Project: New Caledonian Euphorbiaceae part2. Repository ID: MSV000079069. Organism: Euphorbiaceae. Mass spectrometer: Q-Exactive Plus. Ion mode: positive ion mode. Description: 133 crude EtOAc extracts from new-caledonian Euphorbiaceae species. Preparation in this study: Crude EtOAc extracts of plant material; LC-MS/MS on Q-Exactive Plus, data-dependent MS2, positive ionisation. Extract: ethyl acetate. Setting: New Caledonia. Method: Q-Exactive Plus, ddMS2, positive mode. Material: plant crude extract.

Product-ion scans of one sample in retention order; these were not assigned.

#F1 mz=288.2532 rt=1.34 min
62.061[13%] 69.070[7%] 85.065[4%] 102.092[100%] 123.117[4%] 202.180[19%] 288.253[33%]

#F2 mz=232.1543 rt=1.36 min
55.055[6%] 101.060[5%] 114.092[100%] 132.102[20%] 214.144[28%]

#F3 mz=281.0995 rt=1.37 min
65.951[6%] 65.954[11%] 75.052[5%] 116.123[5%] 206.055[31%] 234.952[9%] 235.141[9%] 239.079[5%]
281.099[100%]

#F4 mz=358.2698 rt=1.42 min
96.081[9%] 114.092[100%] 132.102[11%] 209.165[10%] 227.175[34%] 228.159[51%] 245.186[28%] 340.260[9%]
341.243[14%] 358.269[14%]

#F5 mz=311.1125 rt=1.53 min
67.055[40%] 81.070[17%] 83.050[26%] 93.070[15%] 95.050[100%] 97.065[11%] 109.065[10%] 111.044[10%]
121.065[14%] 181.049[14%]

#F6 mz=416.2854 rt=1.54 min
89.060[100%] 133.086[37%] 390.914[5%]

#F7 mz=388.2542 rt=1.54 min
87.045[4%] 89.060[100%] 133.086[28%]

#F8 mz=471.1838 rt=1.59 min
54.025[5%] 113.021[12%] 185.041[20%] 204.170[5%] 234.086[100%] 235.092[10%] 259.078[28%] 277.105[8%]
393.868[6%] 471.183[83%]

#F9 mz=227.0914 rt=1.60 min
55.019[5%] 73.029[46%] 95.049[5%] 123.044[8%] 140.047[42%] 155.070[33%] 167.004[9%] 181.049[100%]
182.053[5%] 209.081[16%]

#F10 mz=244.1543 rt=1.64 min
85.065[84%] 113.060[50%] 114.091[100%] 132.102[17%] 185.006[4%]

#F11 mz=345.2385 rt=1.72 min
96.081[8%] 114.092[100%] 115.076[4%] 132.102[17%] 137.060[21%] 227.175[6%] 228.159[58%] 245.186[17%]
327.227[20%]

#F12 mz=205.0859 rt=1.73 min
84.960[25%] 129.070[16%] 131.086[16%] 141.070[11%] 147.081[13%] 159.081[17%] 169.065[12%] 175.075[100%]
187.075[33%] 205.086[32%]

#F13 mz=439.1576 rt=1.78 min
74.898[2%] 112.846[3%] 307.115[12%] 439.157[100%]

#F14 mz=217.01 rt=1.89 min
61.011[15%] 114.092[10%] 115.095[12%] 139.000[7%] 157.011[100%]

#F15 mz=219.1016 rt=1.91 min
129.070[14%] 131.086[32%] 141.070[18%] 157.065[19%] 159.007[18%] 159.080[29%] 174.067[50%] 189.091[100%]
201.091[42%] 219.101[41%]

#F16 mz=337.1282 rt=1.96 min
61.029[22%] 143.086[36%] 171.080[55%] 174.068[30%] 175.075[44%] 188.082[27%] 189.091[64%] 201.091[45%]
203.106[69%] 219.101[100%]

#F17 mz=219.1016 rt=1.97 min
129.070[17%] 131.086[30%] 141.070[16%] 157.065[21%] 159.080[30%] 169.065[14%] 174.067[50%] 189.091[100%]
201.091[43%] 219.101[41%]

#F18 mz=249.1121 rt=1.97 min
129.070[23%] 131.086[34%] 157.065[18%] 159.080[81%] 161.096[26%] 187.075[60%] 189.091[28%] 204.078[33%]
231.101[26%] 249.112[100%]

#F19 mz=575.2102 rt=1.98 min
75.062[4%] 147.193[5%] 219.102[5%] 223.829[4%] 396.343[4%] 397.125[26%] 425.212[5%] 443.167[7%]
458.458[5%] 575.210[100%]

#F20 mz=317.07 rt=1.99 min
98.976[29%] 116.986[16%] 128.986[8%] 153.018[8%] 167.071[7%] 187.075[15%] 249.113[16%] 274.049[9%]
285.040[37%] 302.042[100%]

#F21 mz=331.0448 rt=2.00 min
271.023[16%] 299.018[100%] 300.022[9%] 316.021[49%] 331.044[54%]

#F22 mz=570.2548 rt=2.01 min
249.112[100%] 250.115[7%]

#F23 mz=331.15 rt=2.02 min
137.060[23%] 151.075[22%] 163.075[7%] 189.091[7%] 227.106[13%] 253.086[8%] 271.024[16%] 299.019[100%]
300.023[13%] 316.021[46%]

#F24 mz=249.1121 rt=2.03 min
129.070[24%] 131.086[38%] 159.080[79%] 161.096[24%] 171.080[17%] 187.075[58%] 189.091[29%] 204.078[37%]
231.101[25%] 249.112[100%]

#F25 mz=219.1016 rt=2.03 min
129.070[14%] 131.086[27%] 141.070[17%] 157.065[19%] 159.080[27%] 169.065[13%] 174.067[47%] 189.091[100%]
201.091[40%] 219.102[40%]

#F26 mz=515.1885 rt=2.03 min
137.059[3%] 223.906[3%] 273.904[2%] 334.092[2%] 474.933[2%] 515.189[100%]

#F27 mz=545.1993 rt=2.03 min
137.060[8%] 189.091[5%] 219.102[8%] 337.016[4%] 378.346[4%] 400.060[4%] 413.159[5%] 545.192[100%]

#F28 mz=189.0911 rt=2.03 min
129.070[23%] 131.086[6%] 143.085[2%] 144.947[4%] 157.065[22%] 158.072[6%] 161.096[5%] 174.068[42%]
175.071[3%] 189.091[100%]

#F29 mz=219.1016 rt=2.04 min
131.086[29%] 141.070[19%] 157.065[19%] 159.081[28%] 174.068[52%] 175.073[16%] 189.091[100%] 190.094[26%]
201.091[38%] 219.102[37%]

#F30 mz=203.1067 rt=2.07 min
84.960[13%] 128.062[11%] 143.086[35%] 161.059[6%] 162.067[16%] 171.080[56%] 174.067[15%] 175.075[35%]
188.083[15%] 203.107[100%]
